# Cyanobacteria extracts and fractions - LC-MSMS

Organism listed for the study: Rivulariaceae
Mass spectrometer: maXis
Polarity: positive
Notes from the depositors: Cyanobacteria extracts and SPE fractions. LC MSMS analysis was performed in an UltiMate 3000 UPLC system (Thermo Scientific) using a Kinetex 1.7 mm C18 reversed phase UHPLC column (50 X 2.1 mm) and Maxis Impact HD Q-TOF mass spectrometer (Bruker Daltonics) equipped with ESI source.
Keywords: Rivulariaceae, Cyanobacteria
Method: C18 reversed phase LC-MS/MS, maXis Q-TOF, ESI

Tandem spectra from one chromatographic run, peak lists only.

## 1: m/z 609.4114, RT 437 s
MZ|Abundance
200.9337|4
305.1625|6
333.1916|4
341.1971|4
357.1924|13
358.1996|3
359.2118|16
550.2557|13
551.2597|9
591.3961|4
606.3934|3
607.3983|38
607.6403|3
609.4098|100

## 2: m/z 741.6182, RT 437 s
MZ|Abundance
116.0448|4
295.2163|3
335.2094|3
380.3086|34
381.3139|7
439.3856|10
440.3820|3
681.4147|4
703.3859|3
738.4741|6
738.9809|5
739.3743|3
739.4783|4
741.6170|100

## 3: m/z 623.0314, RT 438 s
MZ|Abundance
289.9321|6
331.9449|8
351.9525|7
393.9640|20
413.9705|11
415.9664|11
455.9836|19
457.9799|5
475.9902|16
477.9862|29
540.0032|89
541.0072|9
558.0154|23
623.0328|100

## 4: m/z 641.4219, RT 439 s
MZ|Abundance
109.0742|100
135.0572|29
147.0571|39
149.0733|71
157.0796|28
159.0577|35
161.0743|25
173.1123|28
179.0860|30
197.1147|33
199.1284|24
215.1270|66
596.2575|24
639.2843|23

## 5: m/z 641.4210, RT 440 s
MZ|Abundance
109.0744|100
119.0591|32
147.0572|45
149.0736|84
157.0794|33
159.0587|35
173.1131|26
179.0869|23
197.1139|23
199.1314|25
215.1260|69
225.1103|23
596.2584|27
638.3058|36

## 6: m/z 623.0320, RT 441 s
MZ|Abundance
289.9317|5
331.9446|6
351.9511|6
393.9641|16
413.9714|11
415.9660|10
455.9826|15
457.9796|5
475.9904|16
477.9840|28
540.0043|78
541.0072|8
558.0144|26
623.0316|100

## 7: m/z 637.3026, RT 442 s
MZ|Abundance
533.2520|6
536.2412|5
548.2386|5
549.2463|4
550.2570|55
551.2620|41
552.2649|9
565.2420|4
595.2548|99
596.2571|41
597.2586|10
635.2487|5
635.4278|7
637.3027|100

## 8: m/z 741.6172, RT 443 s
MZ|Abundance
109.0740|1
116.0443|7
265.2416|2
336.3206|1
380.3069|35
381.3147|7
382.3182|1
398.3165|1
415.1817|1
439.3841|9
440.3901|2
681.4218|1
738.4837|2
741.6188|100

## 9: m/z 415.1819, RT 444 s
MZ|Abundance
59.9558|2
116.0266|100
117.0303|7
172.0950|93
173.0991|11
174.0908|3
204.0697|2
210.0738|3
243.0551|3
413.3201|10
415.1806|22

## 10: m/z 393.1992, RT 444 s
MZ|Abundance
89.0158|5
116.0266|80
128.1186|11
156.1155|4
162.0195|7
172.0944|95
173.0990|6
174.0941|6
184.8676|5
204.0690|100
205.0757|6
206.0674|5
391.1892|4
393.2030|5

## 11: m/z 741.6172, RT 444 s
MZ|Abundance
70.0325|1
88.0465|1
116.0443|5
265.2379|1
336.3212|1
380.3073|41
381.3121|11
382.3141|1
398.3204|2
439.3869|8
440.3874|1
738.4759|2
739.4778|2
741.6168|100

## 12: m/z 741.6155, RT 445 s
MZ|Abundance
97.0727|1
116.0444|6
265.2424|1
335.2099|1
380.3074|37
381.3120|10
382.3176|2
398.3211|2
439.3817|6
440.3892|5
659.2920|1
738.4790|2
739.4896|1
741.6163|100

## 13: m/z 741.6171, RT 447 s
MZ|Abundance
116.0447|7
121.0720|1
175.1229|1
200.9335|1
265.2415|2
335.2043|1
336.3181|1
380.3087|34
381.3103|7
382.3157|1
398.3158|2
439.3839|8
440.3880|2
741.6182|100

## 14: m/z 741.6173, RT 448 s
MZ|Abundance
116.0447|8
265.2385|4
299.0453|1
336.3161|2
380.3080|46
381.3130|15
382.3216|2
398.3165|2
439.3827|12
440.3890|3
738.9788|1
741.6167|100

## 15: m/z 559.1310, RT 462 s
MZ|Abundance
82.9141|5
158.9425|5
184.8682|27
284.7968|5
475.2533|5
497.3611|11
503.2402|100
504.2469|12
531.2358|29
535.2853|6
549.2449|5
556.4885|15
557.4681|6
559.1315|41

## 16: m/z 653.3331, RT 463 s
MZ|Abundance
184.8681|15
252.8614|11
503.2435|25
535.2714|10
538.2649|14
539.2601|9
553.2902|14
554.2891|9
565.2393|15
609.3439|100
610.3450|62
611.2435|17
611.3474|15
653.3339|89

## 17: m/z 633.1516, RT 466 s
MZ|Abundance
158.9397|2
184.8654|1
223.0534|2
225.0499|1
226.9329|3
284.8027|2
294.8549|1
299.0578|1
357.0585|1
362.8418|2
504.2371|1
548.2345|3
629.5582|1
633.1500|100

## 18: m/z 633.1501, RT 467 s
MZ|Abundance
223.0491|1
224.0440|1
225.0385|1
284.9961|1
286.9971|1
300.0503|1
301.0481|1
355.0601|1
356.0584|1
357.0575|2
358.0601|1
361.0185|1
373.0892|1
633.1506|100

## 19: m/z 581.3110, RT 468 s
MZ|Abundance
184.8693|7
239.0795|2
253.1465|3
284.9938|3
452.2015|2
477.2622|4
495.2739|4
521.2484|3
539.1714|3
539.2638|61
540.2670|24
541.2715|4
563.2907|3
581.3102|100

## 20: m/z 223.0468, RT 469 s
MZ|Abundance
73.0159|5
118.9734|3
151.0027|6
169.0139|5
190.9818|75
191.9823|7
192.9805|8
194.9765|3
196.9561|5
207.0146|87
208.0127|9
208.9941|100
209.9941|19
210.9928|8

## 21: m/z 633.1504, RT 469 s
MZ|Abundance
223.0468|2
224.0487|1
225.0408|1
284.9983|1
286.9960|1
299.0508|1
300.0527|1
301.0475|1
355.0618|2
356.0598|1
357.0600|3
358.0601|1
373.0914|1
633.1500|100

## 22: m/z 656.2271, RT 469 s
MZ|Abundance
167.0334|14
223.0464|25
224.0457|13
266.9855|15
284.9955|32
297.0726|12
299.0507|35
355.0603|100
356.0622|25
357.0578|14
359.0170|22
371.0928|31
467.0939|14
653.2946|21

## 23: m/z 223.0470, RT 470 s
MZ|Abundance
132.9884|4
151.0006|8
169.0134|8
189.0021|6
190.9819|70
191.9846|7
192.9771|5
196.9550|6
207.0147|69
208.0160|9
208.9942|100
209.9936|15
210.9917|6
214.9679|5

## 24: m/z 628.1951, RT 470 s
MZ|Abundance
223.0468|52
224.0485|17
225.0266|28
266.9853|16
281.0374|14
284.9974|35
285.9975|12
299.0501|51
300.0486|12
355.0605|100
356.0620|39
357.0593|21
359.0190|26
371.0930|15

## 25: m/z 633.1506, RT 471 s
MZ|Abundance
184.8685|1
223.0459|1
224.0471|1
225.0476|1
284.9960|1
285.9977|1
286.9938|1
301.0498|1
355.0628|1
356.0608|1
357.0594|2
358.0569|1
548.2393|1
633.1502|100

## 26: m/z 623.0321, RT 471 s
MZ|Abundance
289.9319|6
331.9428|10
351.9500|6
393.9630|17
413.9706|11
415.9647|13
455.9830|15
457.9773|5
475.9896|16
477.9847|30
540.0041|82
541.0071|10
558.0153|26
623.0311|100

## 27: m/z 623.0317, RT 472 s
MZ|Abundance
289.9310|6
331.9437|11
351.9518|6
393.9630|20
413.9705|12
415.9668|13
455.9834|17
457.9810|8
475.9903|19
477.9859|36
540.0043|84
541.0069|11
558.0153|28
623.0327|100

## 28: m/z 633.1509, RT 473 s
MZ|Abundance
90.9451|1
158.9423|1
184.8690|2
223.0467|1
226.9376|1
284.8031|1
299.0585|1
346.7786|2
356.0696|1
357.0601|2
499.2019|1
547.2292|1
548.2372|1
633.1503|100

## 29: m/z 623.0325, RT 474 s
MZ|Abundance
289.9298|6
331.9431|11
351.9517|8
393.9637|21
413.9698|16
415.9664|13
455.9812|18
457.9801|6
475.9900|22
477.9852|36
540.0042|91
541.0062|10
558.0157|29
623.0320|100

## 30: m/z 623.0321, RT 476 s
MZ|Abundance
289.9324|5
331.9433|10
351.9518|8
393.9640|18
413.9707|14
415.9666|12
455.9826|17
457.9763|5
475.9907|19
477.9856|33
540.0046|92
541.0063|10
558.0143|29
623.0314|100
